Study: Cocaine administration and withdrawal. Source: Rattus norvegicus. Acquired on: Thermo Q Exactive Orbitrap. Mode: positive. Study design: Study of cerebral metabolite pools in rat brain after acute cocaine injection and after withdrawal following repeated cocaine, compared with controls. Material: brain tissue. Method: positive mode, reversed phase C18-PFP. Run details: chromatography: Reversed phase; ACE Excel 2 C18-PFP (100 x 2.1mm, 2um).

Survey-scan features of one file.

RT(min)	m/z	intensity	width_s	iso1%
3.88	352.1	1.1e5	2	22
3.88	628.4	7.0e4	4	65
3.88	472.3	6.5e4	2	-
3.88	482.2	6.0e4	3	38
3.88	402.1	5.9e4	3	-
3.88	403.1	4.5e4	3	-
3.88	411.2	3.9e4	3	-
3.88	405.1	3.6e4	2	-
3.89	620.9	1.1e5	1	55
3.89	627.1	8.8e4	2	-
3.89	920.8	8.6e4	3	-
3.89	401.1	8.5e4	2	-
3.89	635.1	8.2e4	3	-
3.89	325.3	7.8e4	2	33
3.89	619.1	7.1e4	2	-
3.89	919.8	6.6e4	3	-
3.89	404.1	5.9e4	3	-
3.89	410.2	5.8e4	2	-
3.89	412.2	5.0e4	3	-
3.89	656.1	4.9e4	2	-
3.89	631.4	4.4e4	3	-
3.89	650.3	4.3e4	3	-
3.89	657.1	4.0e4	2	-
3.89	496.2	3.9e4	3	-
3.89	652.5	3.8e4	2	42
3.89	927.9	3.8e4	4	-
3.89	925.5	3.8e4	3	-
3.89	491.8	3.7e4	2	-
3.89	924.5	3.7e4	2	-
3.89	633.7	3.6e4	2	-
3.89	630.2	3.5e4	2	-
3.89	651.0	3.5e4	4	61
3.89	414.2	3.3e4	3	-
3.89	618.2	3.2e4	3	-
3.89	386.2	3.2e4	5	-
3.89	406.1	3.0e4	2	-
3.89	632.8	2.9e4	3	-
3.89	134.3	2.9e4	3	-
3.89	927.0	2.7e4	4	-
3.89	710.3	2.7e4	2	-
3.89	418.0	2.6e4	2	-
3.89	413.2	2.6e4	3	-
3.89	786.8	2.6e4	3	-
3.89	387.2	2.6e4	3	-
3.89	484.4	2.4e4	4	-
3.90	197.1	9.0e4	3	-
3.90	497.1	4.2e4	2	-
3.90	323.2	3.0e4	3	-
3.90	392.2	3.0e4	2	-
3.90	926.0	2.7e4	5	-
3.90	400.1	2.5e4	4	-
3.90	212.9	7.6e4	6	-
3.90	218.1	5.1e4	9	-
3.90	455.4	4.8e4	3	48
3.91	977.3	2.8e4	4	60
3.92	335.2	5.1e4	2	-
3.92	222.2	4.2e4	6	-
3.92	504.5	4.1e4	2	-
3.93	514.0	6.0e4	2	25
3.93	494.3	5.9e4	2	-
3.93	148.1	3.4e4	10	-
3.93	505.0	2.8e4	4	-
3.93	502.9	9.7e4	2	-
3.93	170.2	3.9e4	39	-
3.93	672.5	3.8e4	3	54
3.93	972.4	3.3e4	2	63
3.93	920.2	3.2e4	2	-
3.93	454.4	3.1e4	2	-
3.93	245.1	2.7e4	3	-
3.94	224.1	5.8e4	3	-
3.94	911.8	5.2e4	2	-
3.95	969.6	5.9e4	3	69
3.95	284.0	5.4e4	2	-
3.95	961.0	3.6e4	3	-
3.95	961.6	3.5e4	4	-
3.95	931.0	2.6e4	3	-
3.95	293.0	9.2e4	2	-
3.95	159.2	7.5e4	3	-
3.95	191.2	5.4e4	6	-
3.95	913.4	5.4e4	3	-
3.95	177.0	4.9e4	50	-
3.95	274.1	3.6e4	3	-
3.95	292.2	3.3e4	2	-
3.95	875.3	2.6e4	2	-
3.95	694.5	2.5e4	6	-
3.96	306.2	1.1e5	3	24
3.96	217.1	7.6e4	9	-
3.96	904.2	6.7e4	2	34
3.96	526.4	4.1e4	3	-
3.96	966.0	3.3e4	3	-
3.96	276.0	2.9e4	3	-
3.96	469.1	2.7e4	5	-
3.96	154.3	2.4e4	6	-
3.97	164.1	7.2e4	10	-
3.97	524.9	7.2e4	2	-
3.97	536.0	6.9e4	2	19
3.97	146.3	6.6e4	8	-
3.97	294.1	6.4e4	3	33
3.97	318.1	5.8e4	2	-
3.97	101.2	3.6e4	20	-
3.97	527.0	3.2e4	2	-
3.98	317.1	5.7e4	2	-
3.98	174.2	4.4e4	39	-
3.98	203.1	6.9e4	3	-
3.98	305.1	6.3e4	2	-
3.98	901.5	4.6e4	2	-
3.98	225.1	4.5e4	3	-
3.98	959.5	4.0e4	4	-
3.98	279.1	2.8e4	8	-
3.99	483.7	3.6e4	3	-
3.99	219.1	3.5e4	14	-
3.99	830.8	2.5e4	3	-
4.00	877.5	4.7e4	4	65
4.00	820.7	3.3e4	4	-
4.00	111.2	2.9e4	4	-
4.00	258.1	2.4e4	3	-
4.00	548.4	7.3e4	2	-
4.00	538.4	6.9e4	2	-
4.00	242.0	5.7e4	2	-
4.00	557.9	4.9e4	2	-
4.00	820.3	2.9e4	3	-
4.00	868.8	2.9e4	4	-
4.00	716.4	2.4e4	5	-
4.01	869.3	5.9e4	4	-
4.02	870.0	1.1e5	3	-
4.02	925.6	8.9e4	3	66
4.02	861.4	5.3e4	3	38
4.02	937.0	3.9e4	2	-
4.02	635.1	2.9e4	3	-
4.02	743.2	2.7e4	4	-
4.02	428.4	2.6e4	3	-
4.02	872.2	2.5e4	3	64
4.03	298.2	8.2e4	2	-
4.03	933.8	6.2e4	5	87
4.03	804.0	5.7e4	3	44
4.03	340.3	5.0e4	4	-
4.03	299.2	4.6e4	2	-
4.03	498.4	2.5e4	4	-
4.03	638.1	2.4e4	6	-
4.03	812.4	9.4e4	2	-
4.03	970.6	5.9e4	4	-
4.03	815.1	3.1e4	3	51
4.03	860.8	3.0e4	2	-
4.03	783.8	2.6e4	3	-
4.04	970.0	8.0e4	2	-
4.04	568.8	5.4e4	2	-
4.04	560.5	4.9e4	3	-
4.04	804.5	4.2e4	2	-
4.04	570.6	4.0e4	3	-
4.04	972.8	3.1e4	2	-
4.04	962.8	2.9e4	4	65
4.04	906.7	2.9e4	3	78
4.04	905.5	2.7e4	2	-
4.05	391.2	4.2e4	3	-
4.05	895.7	3.6e4	2	-
4.05	901.2	3.0e4	3	74
4.06	334.1	3.0e4	2	-
4.06	937.4	2.9e4	3	-
4.06	951.5	2.5e4	8	-
4.07	600.1	8.6e4	3	-
4.07	939.6	5.5e4	3	-
4.07	928.6	3.8e4	3	53
4.08	405.8	8.9e4	3	-
4.08	940.0	5.1e4	3	73
4.08	602.0	5.1e4	2	-
4.08	592.3	4.3e4	2	-
4.08	582.3	3.9e4	2	45
4.08	593.0	3.6e4	3	-
4.08	407.2	2.8e4	3	-
4.08	996.9	2.7e4	3	78
4.08	725.7	2.6e4	3	-
4.08	717.5	2.6e4	3	-
4.08	599.3	1.0e5	3	-
4.08	119.1	5.7e4	32	-
4.08	590.7	4.2e4	2	-
4.08	949.0	3.1e4	3	-
4.08	878.0	2.4e4	4	-
4.08	268.9	2.4e4	25	-
4.09	940.4	3.7e4	5	-
4.09	241.1	2.5e4	3	-
4.10	983.6	5.0e4	5	-
4.10	982.8	3.6e4	4	-
4.10	363.0	3.6e4	2	-
4.10	327.1	2.5e4	5	-
4.10	976.4	2.4e4	6	-
4.11	129.2	8.7e4	3	-
4.11	161.1	8.5e4	8	-
4.11	300.2	6.9e4	2	-
4.11	422.2	5.6e4	3	25
4.11	994.7	4.9e4	2	-
4.11	612.7	4.7e4	2	-
4.11	614.5	2.7e4	2	-
4.11	624.0	2.5e4	2	-
4.11	984.2	3.3e4	5	61
4.11	414.8	3.1e4	3	32
4.11	409.0	3.0e4	2	-
4.11	301.3	3.0e4	3	-
4.11	403.3	2.9e4	3	41
4.11	614.1	2.6e4	3	-
4.11	993.9	2.5e4	2	-
